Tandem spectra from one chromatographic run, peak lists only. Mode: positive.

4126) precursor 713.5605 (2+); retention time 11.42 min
mz: 185.0767, intensity: 6; mz: 184.0730, intensity: 100; mz: 86.0963, intensity: 8

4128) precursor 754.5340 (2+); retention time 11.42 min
mz: 695.4595, intensity: 9; mz: 571.4670, intensity: 38; mz: 549.4875, intensity: 23; mz: 185.0766, intensity: 4
mz: 184.0730, intensity: 56; mz: 146.9814, intensity: 100; mz: 95.0852, intensity: 7; mz: 86.0962, intensity: 34
mz: 83.0853, intensity: 4; mz: 81.0696, intensity: 6; mz: 71.0855, intensity: 4; mz: 69.0697, intensity: 4
mz: 57.0700, intensity: 5

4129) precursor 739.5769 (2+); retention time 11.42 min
mz: 185.0768, intensity: 5; mz: 184.0731, intensity: 100; mz: 86.0962, intensity: 8

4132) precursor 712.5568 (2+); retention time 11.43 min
mz: 185.0766, intensity: 6; mz: 184.0731, intensity: 100; mz: 86.0962, intensity: 8

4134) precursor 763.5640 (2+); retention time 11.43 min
mz: 704.4919, intensity: 8; mz: 580.4978, intensity: 39; mz: 578.5176, intensity: 4; mz: 558.5164, intensity: 17
mz: 184.0730, intensity: 49; mz: 146.9815, intensity: 100; mz: 95.0853, intensity: 5; mz: 86.0962, intensity: 35
mz: 81.0697, intensity: 5; mz: 57.0699, intensity: 4

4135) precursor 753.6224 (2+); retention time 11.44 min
mz: 185.0767, intensity: 4; mz: 184.0731, intensity: 100; mz: 86.0962, intensity: 9

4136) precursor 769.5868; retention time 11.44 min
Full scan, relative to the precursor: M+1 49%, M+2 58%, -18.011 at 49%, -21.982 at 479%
mz: 710.5115, intensity: 9; mz: 586.5206, intensity: 30; mz: 564.5396, intensity: 14; mz: 185.0766, intensity: 5
mz: 184.0730, intensity: 100; mz: 146.9814, intensity: 97; mz: 124.9998, intensity: 4; mz: 86.0963, intensity: 36
mz: 81.0698, intensity: 4

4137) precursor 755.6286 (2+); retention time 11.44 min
mz: 572.4706, intensity: 17; mz: 550.4898, intensity: 10; mz: 184.0730, intensity: 100; mz: 146.9814, intensity: 55
mz: 124.9996, intensity: 4; mz: 86.0962, intensity: 25

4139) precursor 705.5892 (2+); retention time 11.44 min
mz: 184.0730, intensity: 100; mz: 86.0963, intensity: 8

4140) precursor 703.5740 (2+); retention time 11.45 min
mz: 184.0730, intensity: 100; mz: 86.0962, intensity: 9

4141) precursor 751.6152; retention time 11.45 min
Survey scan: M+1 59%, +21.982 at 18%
mz: 184.0730, intensity: 100; mz: 86.0963, intensity: 10

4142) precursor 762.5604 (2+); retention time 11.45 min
mz: 703.4873, intensity: 9; mz: 579.4943, intensity: 35; mz: 577.5153, intensity: 6; mz: 557.5138, intensity: 21
mz: 185.0766, intensity: 7; mz: 184.0730, intensity: 49; mz: 146.9814, intensity: 100; mz: 135.1163, intensity: 4
mz: 95.0854, intensity: 4; mz: 86.0962, intensity: 31

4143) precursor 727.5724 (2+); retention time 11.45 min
mz: 727.5749, intensity: 6; mz: 668.4964, intensity: 55; mz: 544.5048, intensity: 100; mz: 522.5231, intensity: 18
mz: 184.0730, intensity: 95; mz: 146.9815, intensity: 81; mz: 86.0962, intensity: 47

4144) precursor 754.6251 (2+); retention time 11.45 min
mz: 695.4643, intensity: 11; mz: 571.4681, intensity: 41; mz: 549.4861, intensity: 21; mz: 185.0770, intensity: 6
mz: 184.0731, intensity: 54; mz: 146.9815, intensity: 100; mz: 109.1010, intensity: 4; mz: 95.0854, intensity: 6
mz: 86.0962, intensity: 38; mz: 81.0698, intensity: 6; mz: 69.0699, intensity: 4; mz: 57.0700, intensity: 5

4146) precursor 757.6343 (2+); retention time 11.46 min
mz: 698.4689, intensity: 7; mz: 574.4782, intensity: 32; mz: 552.4955, intensity: 16; mz: 185.0767, intensity: 6
mz: 184.0729, intensity: 100; mz: 146.9814, intensity: 80; mz: 95.0854, intensity: 5; mz: 86.0962, intensity: 28

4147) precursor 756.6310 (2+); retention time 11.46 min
mz: 573.4753, intensity: 6; mz: 185.0766, intensity: 4; mz: 184.0730, intensity: 100; mz: 146.9814, intensity: 18
mz: 86.0962, intensity: 14

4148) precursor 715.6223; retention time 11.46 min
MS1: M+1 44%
mz: 184.0730, intensity: 100; mz: 86.0963, intensity: 8

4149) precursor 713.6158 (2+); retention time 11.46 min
mz: 184.0730, intensity: 100; mz: 86.0962, intensity: 7

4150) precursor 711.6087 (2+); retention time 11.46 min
mz: 184.0730, intensity: 100; mz: 86.0962, intensity: 8

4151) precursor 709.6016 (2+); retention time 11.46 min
mz: 184.0731, intensity: 100; mz: 86.0962, intensity: 7

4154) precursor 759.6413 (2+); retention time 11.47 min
mz: 576.4852, intensity: 8; mz: 554.5027, intensity: 5; mz: 184.0730, intensity: 100; mz: 146.9814, intensity: 26
mz: 86.0962, intensity: 16

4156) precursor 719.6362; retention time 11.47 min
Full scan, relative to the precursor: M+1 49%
mz: 184.0730, intensity: 100; mz: 86.0963, intensity: 7

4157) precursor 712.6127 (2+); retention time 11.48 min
mz: 185.0765, intensity: 10; mz: 184.0730, intensity: 100; mz: 86.0962, intensity: 8

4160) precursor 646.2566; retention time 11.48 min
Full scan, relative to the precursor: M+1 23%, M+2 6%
mz: 646.2563, intensity: 100; mz: 513.4189, intensity: 40; mz: 505.5204, intensity: 50; mz: 388.7849, intensity: 40
mz: 385.0090, intensity: 38; mz: 355.9911, intensity: 43; mz: 273.0382, intensity: 40; mz: 235.1087, intensity: 36
mz: 143.1428, intensity: 39; mz: 101.9761, intensity: 41; mz: 74.0955, intensity: 41; mz: 54.0513, intensity: 28

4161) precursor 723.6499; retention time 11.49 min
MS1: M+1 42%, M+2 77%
mz: 184.0730, intensity: 100; mz: 86.0962, intensity: 8

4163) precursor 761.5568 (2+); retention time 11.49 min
mz: 702.4844, intensity: 8; mz: 578.4910, intensity: 35; mz: 556.5096, intensity: 16; mz: 185.0762, intensity: 6
mz: 184.0730, intensity: 100; mz: 146.9815, intensity: 96; mz: 95.0854, intensity: 4; mz: 86.0962, intensity: 39
mz: 81.0696, intensity: 5

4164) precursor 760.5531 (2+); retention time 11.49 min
mz: 701.4819, intensity: 9; mz: 577.4884, intensity: 28; mz: 555.5073, intensity: 15; mz: 185.0770, intensity: 13
mz: 184.0730, intensity: 100; mz: 146.9815, intensity: 87; mz: 95.0852, intensity: 4; mz: 86.0963, intensity: 34

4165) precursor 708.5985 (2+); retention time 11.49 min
mz: 708.6060, intensity: 6; mz: 186.0774, intensity: 13; mz: 185.0765, intensity: 23; mz: 184.0730, intensity: 100
mz: 86.0962, intensity: 8

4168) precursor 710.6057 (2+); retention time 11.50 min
mz: 185.0767, intensity: 12; mz: 184.0730, intensity: 100; mz: 86.0963, intensity: 8

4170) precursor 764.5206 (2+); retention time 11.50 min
mz: 705.4946, intensity: 9; mz: 623.4998, intensity: 8; mz: 581.5018, intensity: 39; mz: 559.5216, intensity: 18
mz: 339.2888, intensity: 7; mz: 184.0730, intensity: 32; mz: 146.9814, intensity: 100; mz: 135.1166, intensity: 4
mz: 95.0854, intensity: 8; mz: 86.0962, intensity: 34; mz: 83.0854, intensity: 6; mz: 81.0697, intensity: 7
mz: 69.0698, intensity: 5; mz: 67.0542, intensity: 6

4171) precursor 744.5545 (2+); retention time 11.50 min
mz: 185.0765, intensity: 8; mz: 184.0731, intensity: 100; mz: 86.0962, intensity: 8

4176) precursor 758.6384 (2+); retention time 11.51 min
mz: 699.4706, intensity: 5; mz: 575.4811, intensity: 24; mz: 553.4973, intensity: 9; mz: 185.0768, intensity: 8
mz: 184.0730, intensity: 100; mz: 146.9814, intensity: 78; mz: 86.0963, intensity: 29

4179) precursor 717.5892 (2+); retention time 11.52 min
mz: 184.0731, intensity: 100; mz: 86.0963, intensity: 8

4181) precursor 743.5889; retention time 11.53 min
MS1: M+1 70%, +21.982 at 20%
mz: 185.0766, intensity: 4; mz: 184.0730, intensity: 100; mz: 86.0962, intensity: 8

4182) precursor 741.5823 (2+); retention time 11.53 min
mz: 185.0766, intensity: 6; mz: 184.0730, intensity: 100; mz: 86.0963, intensity: 9

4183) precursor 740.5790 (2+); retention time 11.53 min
mz: 184.0730, intensity: 100; mz: 86.0963, intensity: 8

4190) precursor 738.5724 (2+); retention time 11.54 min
mz: 185.0762, intensity: 4; mz: 184.0731, intensity: 100; mz: 86.0962, intensity: 8

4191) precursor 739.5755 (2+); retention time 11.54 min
mz: 185.0767, intensity: 6; mz: 184.0729, intensity: 100; mz: 86.0961, intensity: 9

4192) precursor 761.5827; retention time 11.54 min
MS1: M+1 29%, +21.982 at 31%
mz: 184.0730, intensity: 100; mz: 146.9815, intensity: 7; mz: 86.0962, intensity: 10

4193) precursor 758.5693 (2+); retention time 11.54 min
mz: 184.0730, intensity: 100; mz: 146.9814, intensity: 9; mz: 86.0962, intensity: 11

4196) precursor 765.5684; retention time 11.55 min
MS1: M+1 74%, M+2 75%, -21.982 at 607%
mz: 706.4929, intensity: 5; mz: 582.5053, intensity: 32; mz: 560.5236, intensity: 13; mz: 185.0773, intensity: 7
mz: 184.0731, intensity: 100; mz: 146.9815, intensity: 68; mz: 124.9994, intensity: 5; mz: 86.0963, intensity: 32

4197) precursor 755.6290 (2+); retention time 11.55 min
mz: 696.4666, intensity: 4; mz: 572.4719, intensity: 19; mz: 571.4705, intensity: 5; mz: 550.4905, intensity: 9
mz: 184.0731, intensity: 100; mz: 146.9815, intensity: 47; mz: 124.9996, intensity: 6; mz: 86.0963, intensity: 24

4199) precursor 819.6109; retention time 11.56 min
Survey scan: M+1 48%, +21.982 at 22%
mz: 184.0731, intensity: 100; mz: 86.0962, intensity: 9

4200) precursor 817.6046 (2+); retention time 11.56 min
mz: 185.0767, intensity: 4; mz: 184.0730, intensity: 100; mz: 124.9995, intensity: 4; mz: 86.0962, intensity: 10

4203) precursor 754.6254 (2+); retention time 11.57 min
mz: 695.4572, intensity: 8; mz: 571.4683, intensity: 45; mz: 549.4864, intensity: 20; mz: 439.2193, intensity: 5
mz: 185.0774, intensity: 6; mz: 184.0730, intensity: 73; mz: 146.9815, intensity: 100; mz: 121.1008, intensity: 5
mz: 95.0854, intensity: 7; mz: 86.0962, intensity: 43; mz: 83.0854, intensity: 5; mz: 81.0696, intensity: 6
mz: 57.0700, intensity: 6

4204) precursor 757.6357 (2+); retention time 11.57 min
mz: 698.4709, intensity: 5; mz: 574.4778, intensity: 27; mz: 552.4947, intensity: 10; mz: 184.0731, intensity: 100
mz: 146.9815, intensity: 56; mz: 86.0962, intensity: 27

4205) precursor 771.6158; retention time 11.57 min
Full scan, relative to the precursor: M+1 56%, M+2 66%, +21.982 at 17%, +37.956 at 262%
mz: 184.0729, intensity: 100; mz: 146.9814, intensity: 8; mz: 124.9995, intensity: 4; mz: 86.0961, intensity: 12

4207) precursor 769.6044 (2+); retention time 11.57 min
mz: 184.0730, intensity: 100; mz: 146.9814, intensity: 11; mz: 124.9995, intensity: 4; mz: 86.0963, intensity: 12

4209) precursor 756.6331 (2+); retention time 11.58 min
mz: 573.4747, intensity: 11; mz: 551.4923, intensity: 4; mz: 185.0766, intensity: 10; mz: 184.0731, intensity: 100
mz: 146.9815, intensity: 29; mz: 86.0962, intensity: 19

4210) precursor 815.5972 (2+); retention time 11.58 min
mz: 207.9979, intensity: 4; mz: 184.0730, intensity: 100; mz: 86.0962, intensity: 10

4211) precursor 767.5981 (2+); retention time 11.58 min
mz: 626.5095, intensity: 4; mz: 584.5115, intensity: 5; mz: 185.0767, intensity: 4; mz: 184.0731, intensity: 100
mz: 146.9815, intensity: 12; mz: 124.9994, intensity: 4; mz: 86.0962, intensity: 14

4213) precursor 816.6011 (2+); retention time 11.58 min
mz: 185.0765, intensity: 5; mz: 184.0731, intensity: 100; mz: 86.0962, intensity: 9

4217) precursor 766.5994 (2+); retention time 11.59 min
mz: 185.0765, intensity: 6; mz: 184.0731, intensity: 100; mz: 146.9816, intensity: 9; mz: 86.0963, intensity: 13

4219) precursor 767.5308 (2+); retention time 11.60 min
mz: 626.5112, intensity: 7; mz: 185.0769, intensity: 5; mz: 184.0732, intensity: 100; mz: 146.9815, intensity: 7
mz: 86.0963, intensity: 11

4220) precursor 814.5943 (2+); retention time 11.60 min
mz: 185.0765, intensity: 5; mz: 184.0731, intensity: 100; mz: 146.9814, intensity: 5; mz: 124.9994, intensity: 5
mz: 86.0963, intensity: 12

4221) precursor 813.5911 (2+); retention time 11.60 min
mz: 207.9977, intensity: 8; mz: 185.0769, intensity: 5; mz: 184.0731, intensity: 100; mz: 146.9815, intensity: 7
mz: 124.9994, intensity: 5; mz: 86.0962, intensity: 11

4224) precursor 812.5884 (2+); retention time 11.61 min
mz: 629.5131, intensity: 5; mz: 207.9978, intensity: 22; mz: 185.0768, intensity: 8; mz: 184.0730, intensity: 100
mz: 146.9815, intensity: 11; mz: 124.9993, intensity: 4; mz: 120.9657, intensity: 7; mz: 86.0962, intensity: 12

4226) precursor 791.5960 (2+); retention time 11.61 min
mz: 606.5526, intensity: 7; mz: 185.0770, intensity: 4; mz: 184.0731, intensity: 100; mz: 146.9815, intensity: 8
mz: 124.9996, intensity: 5; mz: 86.0962, intensity: 12

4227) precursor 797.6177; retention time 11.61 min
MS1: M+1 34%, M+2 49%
mz: 184.0731, intensity: 100; mz: 124.9997, intensity: 4; mz: 86.0962, intensity: 10

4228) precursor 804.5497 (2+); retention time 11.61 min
mz: 745.4745, intensity: 12; mz: 621.4835, intensity: 94; mz: 599.5025, intensity: 9; mz: 489.2340, intensity: 4
mz: 313.2739, intensity: 8; mz: 184.0733, intensity: 9; mz: 146.9815, intensity: 100; mz: 119.0853, intensity: 5
mz: 95.0852, intensity: 9; mz: 86.0962, intensity: 49; mz: 81.0699, intensity: 7; mz: 71.0854, intensity: 6
mz: 67.0542, intensity: 5; mz: 57.0700, intensity: 4

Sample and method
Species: Homo sapiens
Mass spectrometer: Thermo Q Exactive Orbitrap
Genotype: wild type
Material: lung cancer cells
Time: 24 hours
Strain: A549
Method: reversed phase C18, positive mode
Run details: chromatography: Reversed phase; Phenomenex Kinetex C18 (150 x 2.1mm,2.6um)
Project: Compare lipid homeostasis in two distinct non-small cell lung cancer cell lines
